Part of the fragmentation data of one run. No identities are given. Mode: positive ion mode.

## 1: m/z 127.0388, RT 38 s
|peak_mz|I(rel)|
|-----|-----|
|82.036|31|
|83.050|48|
|84.960|283|
|86.067|46|
|102.971|31|
|105.003|78|
|109.034|67|
|109.052|78|
|116.972|29|
|127.039|1000|

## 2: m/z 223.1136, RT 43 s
|peak_mz|I(rel)|
|-----|-----|
|118.062|42|
|119.071|97|
|133.087|45|
|158.094|101|
|176.109|1000|
|177.107|67|
|198.959|77|
|223.110|48|

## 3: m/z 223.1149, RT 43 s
|peak_mz|I(rel)|
|-----|-----|
|120.081|79|
|121.089|61|
|158.100|156|
|172.078|51|
|176.107|1000|
|177.112|52|

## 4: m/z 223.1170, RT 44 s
|peak_mz|I(rel)|
|-----|-----|
|99.080|57|
|115.050|44|
|118.060|65|
|119.076|73|
|120.076|128|
|139.011|50|
|158.095|76|
|176.013|41|
|176.107|1000|
|177.110|152|
|199.997|51|
|223.116|67|

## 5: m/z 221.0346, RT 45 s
|peak_mz|I(rel)|
|-----|-----|
|102.985|83|
|117.074|57|
|119.072|172|
|119.950|83|
|120.026|109|
|130.073|93|
|134.090|70|
|141.065|73|
|158.061|57|
|158.097|386|
|158.966|93|
|164.086|102|
|176.106|1000|
|176.978|51|
|194.953|61|
|196.020|61|
|197.108|93|
|198.994|83|
|221.035|67|

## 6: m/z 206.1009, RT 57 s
|peak_mz|I(rel)|
|-----|-----|
|118.063|85|
|132.082|62|
|143.077|52|
|144.082|141|
|146.060|327|
|147.062|45|
|159.093|41|
|170.059|67|
|188.071|1000|
|189.071|107|

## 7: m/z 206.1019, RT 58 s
|peak_mz|I(rel)|
|-----|-----|
|118.064|90|
|132.078|42|
|144.082|77|
|146.062|282|
|159.093|72|
|188.071|1000|
|189.074|135|

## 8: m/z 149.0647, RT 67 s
|peak_mz|I(rel)|
|-----|-----|
|99.000|816|
|105.036|947|
|107.066|632|
|114.021|1000|
|122.021|658|
|126.999|816|
|130.051|684|
|130.091|842|
|138.987|605|
|147.029|737|

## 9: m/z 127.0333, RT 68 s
|peak_mz|I(rel)|
|-----|-----|
|75.877|106|
|80.049|100|
|82.062|169|
|84.958|1000|
|88.021|97|
|98.997|62|
|102.971|291|
|103.971|59|
|108.044|72|
|120.983|200|

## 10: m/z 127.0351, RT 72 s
|peak_mz|I(rel)|
|-----|-----|
|84.959|1000|
|102.969|225|
|109.030|120|
|120.980|175|

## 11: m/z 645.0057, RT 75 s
|peak_mz|I(rel)|
|-----|-----|
|179.002|359|
|260.961|547|
|277.042|453|
|284.994|491|
|327.075|377|
|331.195|359|
|339.216|1000|
|350.857|377|
|361.181|434|
|362.085|547|
|366.952|472|
|371.078|321|
|374.898|679|
|388.229|321|
|418.937|339|
|431.377|528|
|454.072|396|
|486.452|509|
|532.447|566|
|538.991|434|
|539.820|453|
|546.943|321|
|610.306|359|
|610.922|377|
|631.036|396|

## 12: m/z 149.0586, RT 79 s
|peak_mz|I(rel)|
|-----|-----|
|84.959|65|
|95.051|71|
|99.000|86|
|105.015|62|
|105.034|68|
|114.043|94|
|120.978|53|
|122.024|65|
|132.104|136|
|149.061|1000|

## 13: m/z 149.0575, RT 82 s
|peak_mz|I(rel)|
|-----|-----|
|99.003|119|
|103.948|94|
|103.999|79|
|105.039|125|
|105.981|67|
|106.087|91|
|108.987|52|
|115.998|85|
|118.984|55|
|130.008|58|
|132.989|58|
|138.030|52|
|149.061|1000|

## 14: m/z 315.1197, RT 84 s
|peak_mz|I(rel)|
|-----|-----|
|102.090|55|
|105.031|113|
|137.103|53|
|149.059|1000|
|150.064|120|
|151.042|55|
|158.086|42|
|166.096|40|
|179.014|40|
|180.859|53|
|196.996|76|
|222.986|49|
|242.090|71|
|259.944|56|
|267.050|42|
|270.912|51|
|294.677|60|
|305.030|42|

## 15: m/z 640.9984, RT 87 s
|peak_mz|I(rel)|
|-----|-----|
|197.010|382|
|209.971|364|
|239.924|600|
|283.147|382|
|286.170|563|
|286.971|309|
|308.799|364|
|318.880|600|
|331.949|309|
|351.138|527|
|378.908|436|
|386.917|382|
|413.070|345|
|442.239|400|
|455.984|291|
|465.020|509|
|468.926|345|
|496.015|327|
|507.255|727|
|510.837|455|
|521.221|327|
|522.012|327|
|528.043|418|
|531.957|509|
|535.493|582|
|540.020|436|
|545.030|291|
|559.397|473|
|592.958|327|
|623.017|327|
|637.960|345|
|641.003|1000|

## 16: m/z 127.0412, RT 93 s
|peak_mz|I(rel)|
|-----|-----|
|82.063|30|
|84.958|316|
|102.971|157|
|108.041|48|
|111.018|45|
|116.001|35|
|119.947|48|
|120.982|63|
|127.040|1000|

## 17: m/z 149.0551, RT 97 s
|peak_mz|I(rel)|
|-----|-----|
|84.963|1000|
|88.075|906|
|100.075|625|
|102.053|875|
|104.999|750|
|105.030|593|
|121.029|718|
|122.018|844|
|124.999|562|
|147.039|812|

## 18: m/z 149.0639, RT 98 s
|peak_mz|I(rel)|
|-----|-----|
|88.952|72|
|105.011|53|
|105.033|56|
|122.019|158|
|130.006|66|
|130.043|76|
|130.087|66|
|149.060|1000|

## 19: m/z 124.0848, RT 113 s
|peak_mz|I(rel)|
|-----|-----|
|84.058|52|
|84.957|233|
|94.028|110|
|116.004|101|
|124.086|1000|

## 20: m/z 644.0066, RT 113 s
|peak_mz|I(rel)|
|-----|-----|
|138.055|31|
|200.027|35|
|203.100|27|
|204.092|30|
|212.978|26|
|251.147|40|
|270.900|31|
|306.999|34|
|313.979|46|
|346.919|39|
|371.955|31|
|383.015|24|
|388.233|38|
|428.784|34|
|437.027|39|
|449.256|26|
|456.010|38|
|458.002|24|
|470.273|43|
|475.882|31|
|499.114|38|
|502.081|24|
|508.928|28|
|509.116|50|
|530.117|27|
|538.965|31|
|543.031|36|
|551.929|30|
|557.792|40|
|568.615|40|
|582.464|34|
|611.282|27|
|623.039|28|
|641.008|113|
|641.500|26|
|644.011|1000|

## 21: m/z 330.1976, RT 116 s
|peak_mz|I(rel)|
|-----|-----|
|86.096|63|
|98.059|72|
|107.084|89|
|126.054|89|
|136.931|77|
|149.060|1000|
|156.077|120|
|167.037|49|
|173.004|75|
|174.054|57|
|183.147|129|
|184.156|66|
|198.997|54|
|211.972|92|
|212.144|77|
|213.169|69|
|236.978|46|
|241.998|49|
|246.043|46|
|247.021|63|
|251.053|46|
|251.836|66|
|253.921|60|
|274.160|115|
|285.041|69|
|313.189|46|
|315.236|57|
|317.156|49|
|322.108|69|
|328.027|69|
|330.197|169|

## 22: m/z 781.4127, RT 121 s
|peak_mz|I(rel)|
|-----|-----|
|138.054|99|
|141.099|99|
|168.066|74|
|170.072|74|
|170.100|66|
|171.116|84|
|172.120|64|
|187.109|318|
|188.110|107|
|229.127|92|
|239.238|74|
|264.051|79|
|278.151|64|
|319.892|81|
|326.176|64|
|327.868|109|
|355.162|71|
|355.202|262|
|356.204|117|
|378.400|86|
|408.384|81|
|438.524|74|
|457.488|71|
|504.014|79|
|542.248|79|
|551.281|66|
|553.296|173|
|595.341|89|
|618.921|79|
|622.031|135|
|650.611|69|
|679.960|74|
|686.494|84|
|730.183|76|
|764.388|71|
|781.410|1000|

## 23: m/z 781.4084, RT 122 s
|peak_mz|I(rel)|
|-----|-----|
|138.054|84|
|149.945|78|
|181.098|165|
|187.108|407|
|188.111|80|
|199.106|173|
|258.148|63|
|267.121|71|
|270.161|76|
|301.950|74|
|350.801|61|
|352.905|102|
|355.204|216|
|356.206|110|
|363.167|54|
|366.124|61|
|367.199|260|
|384.965|71|
|410.953|82|
|421.939|65|
|428.019|61|
|469.129|76|
|510.820|78|
|532.247|65|
|553.293|128|
|554.299|97|
|595.310|104|
|622.020|58|
|652.868|74|
|662.429|58|
|673.968|65|
|704.060|61|
|714.741|69|
|719.940|65|
|773.013|84|
|781.411|1000|

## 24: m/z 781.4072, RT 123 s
|peak_mz|I(rel)|
|-----|-----|
|141.104|68|
|157.081|106|
|169.096|80|
|181.097|116|
|187.110|215|
|199.109|291|
|204.086|63|
|258.144|72|
|274.093|84|
|326.164|57|
|326.192|55|
|333.961|59|
|339.223|55|
|355.196|217|
|356.203|137|
|367.204|74|
|397.210|55|
|412.172|59|
|414.922|53|
|415.949|53|
|416.448|55|
|427.223|82|
|428.230|70|
|456.239|87|
|466.227|51|
|534.529|51|
|553.286|55|
|563.510|57|
|570.695|57|
|634.980|53|
|645.706|55|
|670.951|55|
|681.493|55|
|689.002|84|
|744.828|65|
|781.411|1000|

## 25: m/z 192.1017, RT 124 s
|peak_mz|I(rel)|
|-----|-----|
|115.049|86|
|124.989|69|
|134.060|59|
|135.038|135|
|149.082|138|
|150.090|107|
|167.974|211|
|167.991|170|
|168.996|55|
|169.958|66|
|170.950|107|
|174.959|66|
|177.078|93|
|181.071|73|
|192.106|1000|

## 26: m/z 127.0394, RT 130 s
|peak_mz|I(rel)|
|-----|-----|
|82.066|90|
|84.960|137|
|85.962|90|
|102.967|134|
|105.018|93|
|108.090|128|
|109.061|65|
|120.982|53|
|124.088|56|
|127.039|1000|

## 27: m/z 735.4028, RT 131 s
|peak_mz|I(rel)|
|-----|-----|
|126.054|92|
|138.056|167|
|169.097|357|
|169.128|85|
|170.104|82|
|171.115|146|
|177.081|82|
|199.106|102|
|200.133|82|
|237.005|92|
|266.149|238|
|278.147|95|
|328.088|139|
|337.238|133|
|366.138|92|
|366.217|92|
|371.194|1000|
|372.191|224|
|373.207|109|
|437.007|136|
|439.930|82|
|447.432|109|
|499.698|139|
|517.590|92|
|540.099|109|
|541.037|95|
|578.955|95|
|586.600|105|
|612.249|82|
|636.967|119|
|641.241|82|
|664.369|82|
|666.929|92|
|696.957|88|
|722.799|82|
|735.395|796|

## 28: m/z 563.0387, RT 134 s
|peak_mz|I(rel)|
|-----|-----|
|228.005|47|
|243.128|44|
|271.039|90|
|293.014|1000|
|294.002|110|
|295.008|81|
|310.946|44|
|311.021|149|
|331.221|41|
|345.006|55|
|421.517|53|
|439.433|44|
|468.540|69|
|473.063|55|
|485.724|58|
|496.209|87|
|498.925|43|

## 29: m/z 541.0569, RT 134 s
|peak_mz|I(rel)|
|-----|-----|
|156.013|750|
|267.163|49|
|269.137|45|
|271.034|1000|
|272.032|175|
|273.028|84|
|282.046|43|
|345.006|59|
|359.072|41|
|436.520|46|
|442.995|54|
|463.014|62|
|487.542|49|

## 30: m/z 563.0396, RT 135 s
|peak_mz|I(rel)|
|-----|-----|
|169.064|62|
|216.088|45|
|238.055|43|
|271.034|114|
|272.015|67|
|274.081|52|
|290.946|43|
|293.016|1000|
|293.163|41|
|294.016|64|
|294.967|54|
|295.014|214|
|295.165|52|
|311.026|56|
|316.069|41|
|324.941|47|
|334.041|43|
|337.107|66|
|345.008|90|
|363.020|41|
|398.972|52|
|403.059|41|
|409.022|73|
|427.004|45|
|452.893|49|
|475.960|41|
|476.671|41|
|489.466|49|
|498.582|60|
|522.972|41|
|532.563|96|
|548.871|47|

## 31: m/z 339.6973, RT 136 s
|peak_mz|I(rel)|
|-----|-----|
|132.079|79|
|136.074|79|
|137.080|56|
|137.102|46|
|141.102|145|
|153.021|58|
|169.136|89|
|195.043|165|
|201.121|51|
|209.032|63|
|223.020|61|
|224.978|56|
|226.230|41|
|226.948|51|
|227.186|104|
|243.992|53|
|256.223|61|
|256.985|56|
|266.150|114|
|275.012|99|
|295.165|63|
|296.165|66|
|305.669|51|
|308.145|51|
|309.133|63|
|311.139|74|
|313.206|46|
|315.182|63|
|329.038|48|
|330.684|122|
|331.214|71|
|337.013|71|
|337.100|41|
|337.221|61|
|338.107|1000|
|338.176|69|

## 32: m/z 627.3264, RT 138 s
|peak_mz|I(rel)|
|-----|-----|
|88.040|78|
|170.945|88|
|170.970|85|
|177.034|85|
|183.116|91|
|191.041|88|
|209.960|103|
|224.930|88|
|229.979|88|
|239.941|78|
|241.949|91|
|243.794|103|
|254.072|81|
|274.951|94|
|292.935|81|
|304.154|78|
|314.131|97|
|330.949|119|
|344.119|107|
|355.006|125|
|381.064|103|
|388.228|94|
|400.899|91|
|416.213|172|
|451.915|116|
|477.991|110|
|508.287|91|
|521.355|78|
|524.214|107|
|528.269|88|
|528.950|88|
|542.001|157|
|598.013|88|
|624.032|1000|
|625.036|176|
|627.335|132|

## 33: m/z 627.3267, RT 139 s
|peak_mz|I(rel)|
|-----|-----|
|140.063|78|
|149.057|67|
|150.039|53|
|171.060|65|
|189.097|74|
|200.133|53|
|201.134|67|
|204.080|57|
|212.914|87|
|275.847|57|
|291.950|53|
|309.158|63|
|331.953|68|
|359.173|51|
|371.968|61|
|380.221|76|
|396.988|53|
|398.226|68|
|399.227|55|
|406.700|89|
|416.223|63|
|438.329|61|
|481.203|103|
|488.727|63|
|496.871|57|
|510.058|59|
|529.041|55|
|542.124|55|
|548.286|55|
|600.275|91|
|601.325|68|
|623.014|57|
|623.054|72|
|624.031|1000|
|625.045|127|
|627.330|241|

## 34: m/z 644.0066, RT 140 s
|peak_mz|I(rel)|
|-----|-----|
|97.028|77|
|98.055|45|
|126.051|55|
|147.113|47|
|194.111|65|
|204.086|145|
|246.983|52|
|252.991|57|
|254.115|55|
|262.143|75|
|269.049|65|
|302.150|65|
|306.004|77|
|332.657|80|
|347.752|57|
|352.331|55|
|366.139|52|
|377.885|57|
|405.446|70|
|417.939|87|
|452.966|80|
|515.531|60|
|521.187|67|
|521.234|47|
|540.850|45|
|544.766|47|
|546.494|67|
|562.163|70|
|582.015|57|
|584.995|55|
|601.305|60|
|609.253|80|
|641.015|57|
|641.799|65|
|642.232|55|
|644.012|1000|

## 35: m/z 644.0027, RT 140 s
|peak_mz|I(rel)|
|-----|-----|
|85.026|52|
|138.051|49|
|186.073|87|
|204.079|58|
|272.904|64|
|301.130|49|
|305.053|45|
|314.134|52|
|332.946|45|
|337.104|58|
|348.952|43|
|366.144|93|
|385.994|80|
|386.067|74|
|410.967|43|
|419.927|45|
|450.018|76|
|479.959|52|
|489.217|66|
|495.083|45|
|502.697|68|
|530.254|45|
|532.576|43|
|537.345|56|
|546.427|47|
|585.847|54|
|591.304|60|
|605.421|45|
|608.033|52|
|622.040|66|
|623.051|47|
|634.242|76|
|641.018|107|
|641.227|45|
|642.011|95|
|644.010|1000|

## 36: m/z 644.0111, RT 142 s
|peak_mz|I(rel)|
|-----|-----|
|169.097|66|
|199.104|87|
|204.084|71|
|227.905|69|
|265.114|58|
|312.191|61|
|316.185|56|
|321.881|58|
|339.166|63|
|357.996|77|
|369.195|71|
|376.688|114|
|392.368|85|
|400.347|77|
|407.314|95|
|418.801|69|
|447.360|82|
|449.460|63|
|456.672|74|
|457.191|95|
|476.310|63|
|491.502|63|
|493.384|61|
|518.182|66|
|531.080|66|
|533.282|56|
|538.020|56|
|544.210|61|
|556.001|74|
|556.223|66|
|597.021|87|
|603.026|90|
|640.989|119|
|641.512|71|
|642.271|87|
|644.013|1000|

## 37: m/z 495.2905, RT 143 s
|peak_mz|I(rel)|
|-----|-----|
|87.050|161|
|98.095|183|
|176.011|120|
|181.056|95|
|193.091|128|
|197.049|77|
|211.085|91|
|211.141|99|
|214.196|84|
|215.052|80|
|224.078|88|
|225.091|106|
|229.208|91|
|232.038|106|
|256.022|77|
|266.085|120|
|270.916|113|
|272.086|80|
|296.204|77|
|316.994|95|
|326.167|153|
|386.163|80|
|393.061|84|
|396.238|84|
|398.019|117|
|414.178|124|
|419.239|88|
|437.714|80|
|444.766|88|
|447.258|84|
|454.849|88|
|461.054|80|
|464.208|88|
|469.285|102|
|469.363|80|
|493.281|1000|

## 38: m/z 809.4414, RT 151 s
|peak_mz|I(rel)|
|-----|-----|
|126.056|89|
|199.107|149|
|204.083|208|
|214.074|98|
|215.141|619|
|239.142|104|
|252.128|80|
|269.942|80|
|270.143|113|
|286.179|101|
|327.141|86|
|367.209|98|
|383.230|256|
|388.086|80|
|419.141|86|
|450.482|86|
|481.139|83|
|498.029|86|
|515.259|89|
|530.567|92|
|535.226|86|
|539.552|83|
|567.013|86|
|574.543|83|
|581.319|310|
|596.302|83|
|609.496|95|
|622.028|199|
|667.443|80|
|678.566|89|
|680.832|122|
|711.094|86|
|712.261|80|
|770.928|86|
|805.913|86|
|809.445|1000|

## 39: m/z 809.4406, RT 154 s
|peak_mz|I(rel)|
|-----|-----|
|167.036|47|
|168.065|66|
|181.093|113|
|197.044|50|
|197.102|46|
|199.107|201|
|215.140|339|
|230.100|48|
|292.972|40|
|363.164|46|
|367.196|109|
|367.942|44|
|379.193|43|
|383.231|160|
|384.228|50|
|402.896|40|
|427.209|54|
|495.397|43|
|505.525|41|
|529.990|40|
|536.325|48|
|549.046|41|
|567.327|47|
|581.271|46|
|581.329|145|
|582.325|46|
|595.308|66|
|596.316|62|
|622.045|52|
|630.949|50|
|634.942|46|
|644.008|61|
|706.385|40|
|726.144|47|
|738.404|43|
|809.440|1000|

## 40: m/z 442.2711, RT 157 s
|peak_mz|I(rel)|
|-----|-----|
|149.056|36|
|178.037|36|
|193.017|56|
|205.136|51|
|206.120|443|
|210.929|46|
|215.922|38|
|223.139|36|
|234.048|41|
|242.953|38|
|256.939|74|
|263.030|43|
|263.201|41|
|266.048|38|
|276.180|45|
|276.207|64|
|277.199|56|
|283.136|53|
|285.148|36|
|286.040|43|
|293.216|53|
|302.036|58|
|310.684|51|
|355.195|45|
|355.320|45|
|356.015|55|
|359.104|81|
|363.256|40|
|369.686|51|
|377.964|63|
|381.441|51|
|421.959|69|
|425.253|56|
|439.708|53|
|440.254|137|
|442.266|1000|

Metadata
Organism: Homo sapiens
Mass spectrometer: impact
Preparation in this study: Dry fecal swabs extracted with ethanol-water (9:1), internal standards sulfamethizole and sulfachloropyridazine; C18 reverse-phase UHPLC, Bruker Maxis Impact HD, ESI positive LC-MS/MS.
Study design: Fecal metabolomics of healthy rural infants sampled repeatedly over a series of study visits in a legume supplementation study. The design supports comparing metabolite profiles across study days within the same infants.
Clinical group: healthy
Method: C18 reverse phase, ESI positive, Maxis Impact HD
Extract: ethanol-water (9:1)
Material: feces
Time: day 18
Title: Malawi Legume Study
Keywords: Stool, metabolomics
Accession: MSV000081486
